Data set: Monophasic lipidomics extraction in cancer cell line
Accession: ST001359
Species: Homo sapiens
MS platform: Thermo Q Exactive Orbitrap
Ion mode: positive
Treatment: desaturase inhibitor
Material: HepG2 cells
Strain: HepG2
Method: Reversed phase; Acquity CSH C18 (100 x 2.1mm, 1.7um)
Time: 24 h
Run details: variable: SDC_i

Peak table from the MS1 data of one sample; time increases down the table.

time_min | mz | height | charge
5.89 | 381.3158 | 2.8e5 | -
5.90 | 363.3049 | 3.4e5 | 1
5.90 | 664.4923 | 2.6e5 | 1
5.94 | 514.4837 | 4.5e5 | -
5.95 | 661.5290 | 3.0e6 | 1
5.95 | 427.3786 | 6.8e5 | 1
5.95 | 427.3941 | 2.1e5 | 1
5.96 | 444.4052 | 4.2e5 | 1
5.96 | 449.3610 | 2.7e5 | -
5.96 | 414.9248 | 2.8e5 | -
6.01 | 886.5584 | 2.4e5 | 1
6.01 | 698.7798 | 2.3e5 | -
6.04 | 719.5707 | 7.8e5 | 1
6.04 | 774.5651 | 3.7e5 | 1
6.04 | 776.5802 | 3.6e5 | 1
6.04 | 798.5654 | 3.4e5 | 1
6.05 | 383.3312 | 8.8e5 | 1
6.05 | 382.3237 | 4.8e5 | -
6.05 | 480.8438 | 4.5e5 | -
6.05 | 772.5498 | 2.2e5 | 1
6.08 | 874.5450 | 2.7e5 | 1
6.09 | 852.5552 | 5.8e5 | 1
6.10 | 676.4922 | 2.3e6 | 1
6.10 | 664.4924 | 1.0e6 | 1
6.12 | 392.9427 | 4.8e5 | -
6.15 | 687.5446 | 4.8e5 | 1
6.17 | 840.5764 | 3.8e5 | 1
6.17 | 845.5314 | 2.1e5 | 1
6.18 | 752.5236 | 2.4e6 | 1
6.18 | 691.5395 | 5.5e5 | 1
6.18 | 360.8842 | 4.1e5 | -
6.18 | 901.5218 | 2.7e5 | 1
6.26 | 736.5133 | 2.3e5 | 1
6.27 | 874.5451 | 2.5e5 | 1
6.28 | 381.3157 | 2.9e5 | -
6.28 | 263.2695 | 2.4e5 | 1
6.30 | 812.5446 | 1.7e6 | 1
6.30 | 776.2333 | 1.6e6 | 1
6.30 | 817.4998 | 1.2e6 | 1
6.30 | 608.4659 | 5.6e5 | 1
6.30 | 363.3048 | 2.7e5 | -
6.30 | 795.5184 | 2.4e5 | 1
6.30 | 382.3232 | 3.1e6 | 1
6.30 | 364.3127 | 2.4e6 | -
6.30 | 365.3195 | 1.5e6 | 1
6.30 | 313.2740 | 2.4e5 | 1
6.31 | 1191.6990 | 3.5e6 | 1
6.31 | 1151.7065 | 2.5e5 | 1
6.32 | 850.5900 | 3.1e5 | 1
6.32 | 878.6206 | 3.0e5 | 1
6.32 | 716.5686 | 2.8e5 | -
6.32 | 698.5571 | 2.0e5 | 1
6.33 | 675.5443 | 1.3e6 | 1
6.33 | 828.5552 | 5.1e5 | 1
6.33 | 663.5443 | 4.8e5 | 1
6.33 | 338.2327 | 2.5e5 | -
6.33 | 700.4919 | 2.2e5 | 1
6.34 | 717.5545 | 2.1e6 | 1
6.34 | 1161.6582 | 4.0e5 | 1
6.38 | 447.3470 | 2.5e5 | -
6.40 | 339.2895 | 8.0e5 | 1
6.40 | 385.2740 | 6.2e5 | 1
6.40 | 859.4890 | 4.4e5 | 1
6.40 | 905.5158 | 2.0e5 | -
6.41 | 690.5076 | 9.7e5 | 1
6.41 | 865.4972 | 5.6e5 | 1
6.41 | 743.4840 | 2.6e5 | 1
6.42 | 710.4763 | 7.5e5 | 1
6.42 | 738.5287 | 2.5e5 | 1
6.42 | 821.5337 | 7.2e5 | 1
6.42 | 854.5700 | 5.0e5 | 1
6.42 | 908.6383 | 4.0e5 | 1
6.42 | 900.5604 | 4.0e5 | 1
6.42 | 963.4742 | 2.9e5 | 1
6.43 | 843.5153 | 3.9e6 | 1
6.43 | 782.4975 | 9.9e5 | 1
6.43 | 750.5649 | 5.8e5 | 1
6.43 | 922.6541 | 3.1e5 | 1
6.43 | 985.4562 | 3.0e5 | 1
6.43 | 804.4799 | 2.2e5 | 1
6.44 | 722.5333 | 6.8e5 | -
6.44 | 803.5221 | 3.0e5 | 1
6.44 | 462.3611 | 2.8e5 | -
6.45 | 397.3466 | 2.3e5 | 1
6.46 | 702.5067 | 2.4e6 | 1
6.46 | 445.3345 | 2.0e5 | -
6.48 | 828.5539 | 8.8e5 | 1
6.48 | 1195.7316 | 2.4e5 | 1
6.49 | 958.5766 | 4.0e6 | 1
6.49 | 878.5692 | 2.6e6 | 1
6.49 | 878.6193 | 2.5e6 | 1
6.49 | 697.5246 | 2.0e6 | 1
6.49 | 795.5023 | 1.4e6 | 1
6.49 | 980.5586 | 7.1e5 | 1
6.49 | 817.4843 | 4.8e5 | 1
6.49 | 1013.4376 | 4.1e5 | 1
6.49 | 1122.4986 | 4.0e5 | 1
6.49 | 915.4614 | 3.7e5 | 1
6.49 | 1035.4188 | 3.4e5 | 1
6.49 | 1007.4217 | 2.8e5 | 1
6.49 | 1094.4998 | 2.8e5 | 1
6.49 | 566.4188 | 2.5e5 | 1
6.49 | 1127.3809 | 2.4e5 | 1
6.49 | 1029.4047 | 2.3e5 | 1
6.50 | 429.3727 | 4.1e6 | 1
6.50 | 1002.5402 | 1.3e6 | 1
6.50 | 900.6008 | 1.2e6 | 1
6.50 | 860.6078 | 4.7e5 | 1
6.50 | 448.3909 | 3.7e5 | 1
6.50 | 536.5027 | 3.0e5 | 1
6.50 | 492.4772 | 2.7e5 | 1
6.50 | 909.4457 | 2.5e5 | 1
6.50 | 713.4971 | 2.0e5 | 1
6.53 | 366.3730 | 2.3e5 | 1
6.55 | 1153.7217 | 2.9e6 | 1
6.55 | 1175.7032 | 1.4e6 | 1
6.55 | 700.5715 | 2.9e5 | 1
6.55 | 736.4912 | 2.4e6 | 1
6.55 | 722.5331 | 1.1e6 | -
6.55 | 769.4996 | 4.4e5 | 1
6.55 | 758.4689 | 2.9e5 | 1
6.55 | 1197.6847 | 2.5e5 | 1
6.59 | 834.5914 | 6.7e5 | 1
6.59 | 856.5757 | 4.4e5 | 1
6.59 | 324.2172 | 2.9e5 | -
6.59 | 776.5788 | 2.4e5 | 1
6.59 | 800.5184 | 2.4e5 | 1
6.61 | 1152.3274 | 2.6e5 | 1
6.61 | 798.4648 | 3.6e6 | 1
6.61 | 1038.3820 | 7.8e5 | 1
6.61 | 918.4236 | 7.5e5 | 1
6.61 | 1016.4007 | 5.4e5 | 1
6.61 | 1158.3403 | 3.0e5 | 1
6.61 | 912.4063 | 2.6e5 | 1
6.61 | 1136.3590 | 2.1e5 | 1
6.62 | 700.4872 | 4.1e6 | 1
6.62 | 690.5052 | 1.9e6 | 1
6.62 | 820.4471 | 1.5e6 | 1
6.62 | 1010.3840 | 6.7e5 | 1
6.62 | 716.4610 | 6.0e5 | 1
6.62 | 1032.3665 | 4.2e5 | 1
6.62 | 1130.3432 | 3.9e5 | 1
6.62 | 864.5751 | 3.8e5 | 1
6.62 | 355.2890 | 2.9e5 | -
6.62 | 1054.3532 | 2.6e5 | 1
6.62 | 940.4051 | 2.6e5 | -
6.63 | 678.0434 | 3.2e5 | -
6.64 | 1183.7292 | 2.0e5 | 1
6.65 | 750.5636 | 2.6e6 | 1
6.66 | 850.5436 | 2.5e6 | 1
6.66 | 821.5171 | 8.1e5 | 1
6.66 | 833.5160 | 5.9e5 | 1
6.66 | 1025.4733 | 5.8e5 | 1
6.66 | 764.5443 | 5.7e5 | 1
6.66 | 1193.7120 | 3.5e5 | 1
6.66 | 941.4752 | 2.3e5 | 1
6.66 | 877.4784 | 2.2e5 | 1
6.66 | 1039.4527 | 2.2e5 | 1
6.67 | 623.5034 | 4.9e6 | 1
6.67 | 883.5325 | 3.2e6 | 1
6.67 | 927.4960 | 1.8e6 | 1
6.67 | 723.5403 | 1.4e6 | 1
6.67 | 855.4990 | 1.1e6 | 1
6.67 | 1171.7304 | 9.8e5 | 1
6.67 | 921.4881 | 9.2e5 | 1
6.67 | 573.4876 | 8.6e5 | 1
6.67 | 1047.4546 | 7.9e5 | 1
6.67 | 800.5800 | 6.1e5 | 1
6.67 | 1117.4346 | 3.6e5 | 1
6.67 | 688.5388 | 2.9e5 | 1
6.67 | 1145.4317 | 2.6e5 | 1
6.67 | 518.4929 | 2.5e5 | 1
6.67 | 970.6358 | 2.4e5 | 1
6.67 | 1167.4144 | 2.0e5 | 1
6.67 | 834.6212 | 2.0e5 | 1
6.68 | 766.5368 | 1.4e6 | 1
6.68 | 462.1463 | 3.8e5 | 1
6.68 | 795.5144 | 3.1e5 | -
6.68 | 445.1196 | 2.3e5 | 1
6.70 | 748.5479 | 1.7e6 | -
6.70 | 303.2253 | 2.0e5 | -
6.70 | 858.5299 | 2.0e5 | -
6.71 | 836.5213 | 5.0e5 | 1
6.73 | 854.5688 | 5.5e6 | 1
6.73 | 942.5811 | 3.3e6 | 1
6.73 | 862.6241 | 1.7e6 | 1
6.73 | 986.5445 | 8.6e5 | 1
6.73 | 884.6054 | 8.2e5 | 1
6.73 | 482.4565 | 6.2e5 | 1
6.73 | 964.5633 | 6.0e5 | 1
6.73 | 365.3200 | 4.0e5 | 1
6.73 | 1106.5038 | 2.6e5 | 1
6.73 | 381.3150 | 2.5e5 | -
6.73 | 844.6135 | 2.3e5 | 1
6.74 | 464.4459 | 5.6e5 | 1
6.74 | 719.5683 | 3.5e5 | 1
6.74 | 569.5619 | 2.2e5 | 1
6.76 | 824.4805 | 1.9e6 | 1
6.76 | 383.3306 | 1.6e6 | 1
6.76 | 953.5117 | 8.1e5 | 1
